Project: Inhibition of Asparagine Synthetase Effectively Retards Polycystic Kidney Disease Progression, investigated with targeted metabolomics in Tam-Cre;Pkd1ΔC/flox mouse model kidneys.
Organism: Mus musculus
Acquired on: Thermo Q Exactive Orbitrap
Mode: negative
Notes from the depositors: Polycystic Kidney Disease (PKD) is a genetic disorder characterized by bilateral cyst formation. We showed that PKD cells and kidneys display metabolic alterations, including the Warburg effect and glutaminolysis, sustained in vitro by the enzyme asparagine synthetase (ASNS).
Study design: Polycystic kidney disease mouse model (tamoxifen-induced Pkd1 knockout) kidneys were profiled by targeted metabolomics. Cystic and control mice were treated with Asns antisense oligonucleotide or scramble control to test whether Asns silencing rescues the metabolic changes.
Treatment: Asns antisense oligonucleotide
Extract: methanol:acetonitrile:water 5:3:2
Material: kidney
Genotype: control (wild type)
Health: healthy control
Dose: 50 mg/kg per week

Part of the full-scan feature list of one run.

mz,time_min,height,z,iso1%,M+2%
99.045,1.89,7.7e4,-,-,-
161.100,1.90,3.2e5,-,-,-
345.106,1.90,2.7e5,-,-,-
463.112,1.90,2.3e5,-,-,-
341.179,1.90,2.0e5,-,-,-
201.113,1.90,1.7e5,-,-,-
429.180,1.90,1.4e5,-,-,-
194.989,1.90,9.7e4,-,-,-
209.103,1.90,9.3e4,-,-,-
632.318,1.90,9.0e4,-,-,-
166.994,1.90,8.8e4,-,-,-
211.134,1.90,8.7e4,-,-,-
253.093,1.90,8.7e4,-,-,-
87.045,1.90,7.5e4,-,-,-
387.166,1.90,7.1e4,-,-,-
243.160,1.90,5.8e5,-,-,-
465.127,1.90,4.0e5,-,-,-
436.283,1.90,3.6e5,-,-,-
301.184,1.90,3.4e5,-,-,-
182.989,1.90,2.4e5,-,-,-
311.145,1.90,2.3e5,-,-,-
347.103,1.90,1.9e5,-,-,-
335.171,1.90,1.7e5,-,-,-
349.187,1.90,1.7e5,-,-,-
359.171,1.90,1.6e5,-,-,-
573.292,1.90,1.3e5,-,-,-
442.227,1.90,1.3e5,-,-,-
283.264,1.90,1.1e5,-,-,-
580.326,1.90,1.0e5,-,-,-
403.234,1.90,9.8e4,-,-,-
315.181,1.91,8.3e5,1,20,-
363.221,1.91,2.5e5,-,-,-
257.082,1.91,1.9e5,-,-,-
352.207,1.91,1.4e5,-,-,-
406.227,1.91,6.6e5,1,27,-
246.153,1.91,2.1e5,-,-,-
522.238,1.91,1.9e5,-,-,-
383.175,1.91,1.1e5,-,-,-
358.206,1.92,8.8e5,1,23,-
796.517,1.92,8.1e5,1,46,-
661.366,1.92,5.4e5,1,30,-
567.376,1.92,4.5e5,-,-,-
69.296,1.92,3.3e5,-,-,-
515.290,1.92,3.3e5,-,-,-
359.122,1.92,3.1e5,-,-,-
387.203,1.92,2.2e5,-,-,-
329.233,1.92,1.8e5,-,-,-
327.145,1.92,1.4e5,-,-,-
375.115,1.92,5.7e5,-,-,-
165.041,1.92,5.1e5,-,-,-
309.153,1.92,4.5e5,-,-,-
685.457,1.92,2.3e5,-,-,-
361.119,1.92,1.8e5,-,-,-
577.236,1.92,1.8e5,-,-,-
69.547,1.92,1.6e5,-,-,-
301.129,1.92,1.1e5,-,-,-
575.344,1.93,5.3e5,-,-,-
607.480,1.93,1.9e5,-,-,-
208.105,1.93,1.8e5,-,-,-
595.289,1.93,8.0e5,-,-,-
66.287,1.93,7.1e5,-,-,-
237.098,1.93,7.1e5,-,-,-
201.150,1.93,1.8e5,-,-,-
359.066,1.93,4.5e5,-,-,-
544.268,1.93,4.1e5,-,-,-
96.960,1.93,4.0e5,-,-,-
346.169,1.93,4.0e5,-,-,-
591.373,1.93,3.6e5,-,-,-
96.959,1.93,3.2e5,-,-,-
147.959,1.93,2.1e5,-,-,-
72.800,1.94,8.4e5,-,-,-
432.243,1.94,3.9e5,-,-,-
79.958,1.94,8.4e5,-,-,-
605.389,1.94,5.6e5,1,31,-
581.240,1.94,5.4e5,-,-,-
589.360,1.94,4.5e5,-,-,-
581.391,1.94,2.4e5,-,-,-
408.221,1.94,2.2e5,-,-,-
73.051,1.94,1.7e5,-,-,-
359.187,1.95,7.3e5,-,-,-
323.169,1.95,6.9e5,-,-,-
321.174,1.95,6.1e5,-,-,-
571.289,1.95,5.6e5,-,-,-
479.089,1.95,4.0e5,-,-,-
529.305,1.95,3.6e5,-,-,-
621.495,1.95,3.3e5,1,53,-
271.155,1.95,2.8e5,-,-,-
389.131,1.95,2.5e5,-,-,-
700.475,1.95,1.3e5,-,-,-
253.145,1.95,9.7e5,-,-,-
389.189,1.95,7.6e5,-,-,-
243.160,1.95,7.6e5,-,-,-
675.381,1.95,6.0e5,1,45,-
283.104,1.95,5.0e5,-,-,-
209.155,1.95,2.7e5,-,-,-
360.221,1.95,2.4e5,-,-,-
555.273,1.96,6.3e5,-,-,-
531.273,1.96,4.9e5,-,-,-
417.228,1.96,4.3e5,-,-,-
411.094,1.96,3.7e5,-,-,-
267.160,1.96,2.1e5,-,-,-
77.792,1.96,1.9e5,-,-,-
183.012,1.96,1.7e5,-,-,-
617.391,1.96,9.2e5,1,33,-
462.299,1.96,5.8e5,-,-,-
373.203,1.96,5.7e5,-,-,-
568.362,1.96,4.4e5,-,-,-
399.203,1.96,4.3e5,-,-,-
332.174,1.96,2.4e5,-,-,-
846.614,1.96,2.3e5,-,-,-
865.579,1.96,2.3e5,-,-,-
66.381,1.96,2.1e5,-,-,-
179.071,1.96,1.0e5,-,-,-
138.020,1.97,4.3e5,-,-,-
297.120,1.97,3.4e5,-,-,-
432.221,1.97,3.4e5,-,-,-
169.087,1.97,1.9e5,-,-,-
99.020,1.97,9.8e4,-,-,-
601.323,1.97,8.8e5,-,-,-
76.304,1.97,6.1e5,-,-,-
689.397,1.97,4.9e5,1,46,-
582.378,1.97,3.5e5,-,-,-
433.236,1.97,3.2e5,-,-,-
635.511,1.97,3.2e5,1,62,-
337.185,1.97,3.1e5,-,-,-
67.938,1.97,2.1e5,-,-,-
713.488,1.97,2.1e5,-,-,-
429.213,1.97,1.3e5,-,-,-
222.121,1.97,7.5e5,2,44,-
631.407,1.97,7.4e5,1,43,-
329.176,1.97,6.0e5,-,-,-
129.092,1.97,4.3e5,-,-,-
403.146,1.97,2.2e5,-,-,-
805.579,1.97,2.1e5,-,-,-
463.303,1.97,2.1e5,-,-,-
256.192,1.97,1.3e5,-,-,-
66.010,1.97,1.2e5,-,-,-
415.197,1.97,9.7e4,-,-,-
599.402,1.98,6.2e5,-,-,-
269.046,1.98,5.3e5,-,-,-
329.197,1.98,3.1e5,-,-,-
425.110,1.98,2.9e5,-,-,-
191.119,1.98,1.7e5,-,-,-
242.176,1.98,1.5e5,-,-,-
177.092,1.98,1.3e5,-,-,-
223.125,1.98,9.7e4,-,-,-
393.104,1.98,5.1e5,-,-,-
150.002,1.98,4.3e5,-,-,-
362.237,1.98,4.3e5,-,-,-
287.151,1.98,3.1e5,-,-,-
556.268,1.98,2.8e5,-,-,-
73.295,1.98,2.0e5,-,-,-
115.040,1.98,1.6e5,-,-,-
96.959,1.98,1.2e5,-,-,-
287.223,1.98,1.1e5,-,-,-
201.150,1.98,1.1e5,-,-,-
436.253,1.99,8.7e5,1,24,-
419.157,1.99,7.9e5,-,-,-
625.454,1.99,7.8e5,1,44,-
241.087,1.99,3.2e5,-,-,-
387.219,1.99,2.9e5,-,-,-
509.289,1.99,1.8e5,-,-,-
870.620,1.99,1.3e5,-,-,-
329.234,1.99,1.2e5,-,-,-
115.076,1.99,1.1e5,-,-,-
485.279,1.99,7.9e5,1,33,-
529.305,1.99,4.4e5,-,-,-
313.144,1.99,3.7e5,-,-,-
639.470,1.99,3.3e5,-,-,-
277.145,1.99,2.8e5,-,-,-
713.352,1.99,1.8e5,-,-,-
745.550,1.99,1.1e5,-,-,-
273.136,1.99,9.0e4,-,-,-
389.236,1.99,8.8e4,-,-,-
388.253,2.00,7.7e5,1,22,-
573.330,2.00,2.8e5,1,32,-
255.160,2.00,1.8e5,-,-,-
649.527,2.00,1.6e5,-,-,-
79.808,2.00,1.6e5,-,-,-
727.504,2.00,1.1e5,-,-,-
161.046,2.00,9.3e4,-,-,-
653.302,2.00,7.3e5,1,36,-
215.165,2.00,7.0e5,1,17,-
843.595,2.00,3.7e5,-,-,-
461.249,2.00,3.7e5,2,47,-
438.268,2.00,3.1e5,-,-,-
703.413,2.00,2.9e5,1,46,-
299.186,2.00,2.7e5,-,-,-
409.236,2.00,2.7e5,-,-,-
814.562,2.00,2.6e5,1,52,-
415.226,2.00,1.9e5,-,-,-
638.331,2.00,1.7e5,-,-,-
66.591,2.00,1.6e5,-,-,-
800.545,2.00,1.5e5,1,76,-
659.438,2.00,1.4e5,-,-,-
460.274,2.00,1.4e5,-,-,-
382.296,2.00,1.2e5,-,-,-
612.261,2.00,1.1e5,-,-,-
760.492,2.00,1.0e5,-,-,-
215.129,2.00,9.9e4,-,-,-
355.213,2.00,8.3e4,-,-,-
388.216,2.01,7.0e5,1,29,-
307.195,2.01,5.9e5,-,-,-
199.134,2.01,3.7e5,-,-,-
850.560,2.01,3.1e5,-,-,-
395.244,2.01,2.0e5,-,-,-
403.195,2.01,1.8e5,-,-,-
439.271,2.01,1.7e5,-,-,-
439.125,2.01,1.4e5,-,-,-
367.231,2.01,1.3e5,-,-,-
852.575,2.01,1.1e5,-,-,-
376.253,2.01,1.1e5,-,-,-
159.066,2.01,8.6e4,-,-,-
345.192,2.01,7.4e4,-,-,-
604.362,2.01,4.1e5,1,33,-
826.560,2.01,3.6e5,1,56,-
590.346,2.01,3.2e5,-,-,-
351.217,2.01,2.6e5,1,25,-
415.234,2.01,2.1e5,-,-,-
481.295,2.01,2.0e5,-,-,-
378.167,2.01,1.9e5,-,-,-
483.296,2.01,1.4e5,-,-,-
527.323,2.01,1.2e5,-,-,-
747.566,2.01,8.2e4,-,-,-
426.232,2.02,9.0e5,1,28,-
389.197,2.02,4.7e5,1,32,-
561.814,2.02,3.7e5,2,57,-
403.213,2.02,3.6e5,1,23,-
829.580,2.02,2.9e5,-,-,-
729.383,2.02,2.1e5,-,-,-
753.383,2.02,1.9e5,-,-,-
866.590,2.02,1.6e5,-,-,-
160.936,2.02,1.5e5,-,-,-
583.257,2.02,1.3e5,-,-,-
641.090,2.02,9.9e4,-,-,-
373.223,2.02,9.6e4,-,-,-
389.324,2.02,8.5e4,-,-,-
335.186,2.02,8.3e4,-,-,-
329.176,2.02,7.2e4,-,-,-
333.247,2.02,5.9e5,1,23,-
845.611,2.02,5.2e5,-,-,-
353.215,2.02,4.3e5,-,-,-
165.056,2.02,4.0e5,-,-,-
414.232,2.02,3.5e5,-,-,-
417.156,2.02,3.2e5,1,24,-
786.529,2.02,2.6e5,-,-,-
403.140,2.02,2.4e5,-,-,-
911.461,2.02,2.1e5,2,78,-
919.458,2.02,1.6e5,2,97,-
482.255,2.02,1.5e5,-,-,-
807.501,2.02,1.3e5,-,-,-
464.284,2.02,1.2e5,-,-,-
287.186,2.02,9.7e4,-,-,-
430.183,2.02,9.2e4,-,-,-
457.244,2.02,9.0e4,-,-,-
830.592,2.02,9.5e5,-,-,-
417.211,2.02,6.1e5,1,27,-
257.176,2.02,5.1e5,1,15,-
333.207,2.02,2.9e5,1,16,-
697.357,2.02,2.0e5,-,-,-
903.463,2.02,1.7e5,-,-,-
152.035,2.02,1.6e5,-,-,-
596.393,2.02,1.0e5,-,-,-
285.171,2.02,1.0e5,-,-,-
678.362,2.02,9.5e4,-,-,-
369.192,2.02,8.0e4,-,-,-
236.105,2.02,8.0e4,-,-,-
366.222,2.03,4.1e5,-,-,-
462.257,2.03,2.4e5,2,60,-
406.263,2.03,1.8e5,-,-,-
291.160,2.03,1.8e5,-,-,-
232.098,2.03,1.5e5,-,-,-
221.155,2.03,1.0e5,-,-,-
471.260,2.03,8.3e4,-,-,-
161.036,2.03,7.8e4,-,-,-
343.213,2.03,9.3e5,1,18,-
270.207,2.03,5.8e5,1,20,-
854.592,2.03,3.8e5,-,-,-
390.268,2.03,3.5e5,-,-,-
864.576,2.03,3.3e5,-,-,-
351.222,2.03,1.8e5,-,-,-
389.292,2.03,1.4e5,-,-,-
475.265,2.03,9.6e4,-,-,-
313.202,2.03,7.7e4,-,-,-
469.284,2.04,6.9e5,1,23,-
831.595,2.04,4.9e5,1,27,-
432.279,2.04,2.6e5,-,-,-
80.965,2.04,1.5e5,-,-,-
90.731,2.04,1.5e5,-,-,-
787.532,2.04,1.3e5,-,-,-
417.241,2.04,1.2e5,-,-,-
431.228,2.04,1.1e5,-,-,-
759.566,2.04,1.0e5,-,-,-
347.262,2.04,9.1e4,-,-,-
742.536,2.04,7.7e4,-,-,-
357.123,2.04,4.5e5,1,17,-
840.576,2.04,4.4e5,-,-,-
513.310,2.04,4.4e5,-,-,-
557.336,2.04,2.5e5,-,-,-
806.498,2.04,2.4e5,-,-,-
622.336,2.04,2.1e5,-,-,-
269.176,2.04,1.7e5,-,-,-
89.174,2.04,1.2e5,-,-,-
412.171,2.04,1.2e5,-,-,-
416.284,2.04,1.1e5,-,-,-
879.595,2.04,1.1e5,-,-,-
601.363,2.04,1.0e5,-,-,-
349.202,2.04,8.5e4,-,-,-
93.001,2.04,8.1e4,-,-,-
405.228,2.05,5.3e5,1,24,-
391.213,2.05,4.4e5,1,26,-
489.278,2.05,3.8e5,1,32,-
155.108,2.05,2.5e5,-,-,-
855.595,2.05,2.1e5,-,-,-
440.230,2.05,1.5e5,-,-,-
376.144,2.05,1.3e5,-,-,-
359.208,2.05,9.9e4,-,-,-
426.215,2.05,7.4e4,-,-,-
416.248,2.05,7.8e5,1,23,-
373.188,2.05,3.0e5,1,17,-
320.162,2.05,1.5e5,-,-,-
463.264,2.05,1.2e5,2,92,-
439.273,2.05,9.2e4,-,-,-
228.114,2.05,7.3e4,-,-,-
828.576,2.06,5.7e5,-,-,-
387.203,2.06,2.8e5,-,-,-
365.237,2.06,2.2e5,-,-,-
255.079,2.06,1.8e5,-,-,-
571.313,2.06,1.5e5,-,-,-
277.145,2.06,1.4e5,-,-,-
377.246,2.06,1.1e5,-,-,-
297.047,2.06,1.1e5,-,-,-
295.155,2.06,1.0e5,-,-,-
387.286,2.06,7.0e5,1,22,-
842.592,2.06,6.8e5,-,-,-
438.299,2.06,3.2e5,1,24,-
892.607,2.06,1.9e5,1,59,-
334.177,2.06,1.8e5,-,-,-
301.166,2.06,1.3e5,-,-,-
351.217,2.06,1.0e5,-,-,-
784.505,2.06,1.0e5,-,-,-
476.273,2.06,9.5e4,-,-,-
566.346,2.06,9.0e5,1,29,-
782.498,2.06,7.2e5,-,-,-
229.181,2.06,3.7e5,-,-,-
215.051,2.06,3.0e5,-,-,-
379.234,2.06,2.3e5,-,-,-
437.267,2.06,1.5e5,-,-,-
375.308,2.06,1.2e5,-,-,-
638.277,2.06,7.8e4,-,-,-
409.263,2.07,2.5e5,-,-,-
215.165,2.07,2.2e5,1,21,-
435.239,2.07,2.0e5,-,-,-
421.223,2.07,1.7e5,-,-,-
375.277,2.07,1.6e5,-,-,-
229.145,2.07,8.2e4,-,-,-
366.222,2.07,7.6e5,-,-,-
364.249,2.07,5.5e5,-,-,-
106.041,2.07,3.3e5,-,-,-
349.242,2.07,3.1e5,-,-,-
841.579,2.07,2.6e5,-,-,-
389.292,2.07,2.4e5,-,-,-
434.295,2.07,2.3e5,-,-,-
311.117,2.07,2.1e5,-,-,-
211.127,2.07,1.6e5,-,-,-
453.288,2.07,1.2e5,-,-,-
461.182,2.07,9.6e4,-,-,-
380.183,2.07,8.2e4,-,-,-
66.010,2.07,8.0e4,-,-,-
444.142,2.07,7.4e4,-,-,-
285.077,2.08,3.9e5,1,22,-
783.501,2.08,3.9e5,-,-,-
193.087,2.08,3.1e5,-,-,-
237.150,2.08,1.8e5,-,-,-
809.517,2.08,1.6e5,-,-,-
411.239,2.08,1.5e5,-,-,-
315.218,2.08,1.0e5,-,-,-
185.155,2.08,8.1e4,-,-,-
419.257,2.08,7.8e5,-,-,-
299.186,2.08,3.8e5,1,23,-
473.403,2.08,3.4e5,1,33,-
449.312,2.08,1.8e5,-,-,-
281.176,2.08,1.4e5,-,-,-
444.198,2.08,1.0e5,-,-,-
418.300,2.08,9.8e4,-,-,-
362.172,2.09,5.0e5,-,-,-
271.191,2.09,3.2e5,-,-,-
585.328,2.09,2.1e5,-,-,-
318.229,2.09,1.5e5,-,-,-
638.440,2.09,1.3e5,-,-,-
226.181,2.09,1.1e5,-,-,-
286.202,2.09,1.1e5,-,-,-
505.208,2.09,1.0e5,-,-,-
608.318,2.09,1.0e5,-,-,-
304.213,2.09,8.1e4,-,-,-
418.198,2.09,7.9e4,-,-,-
126.965,2.09,7.1e5,-,-,-
285.065,2.09,1.5e5,-,-,-
491.192,2.09,1.1e5,-,-,-
480.310,2.10,6.6e5,1,31,-
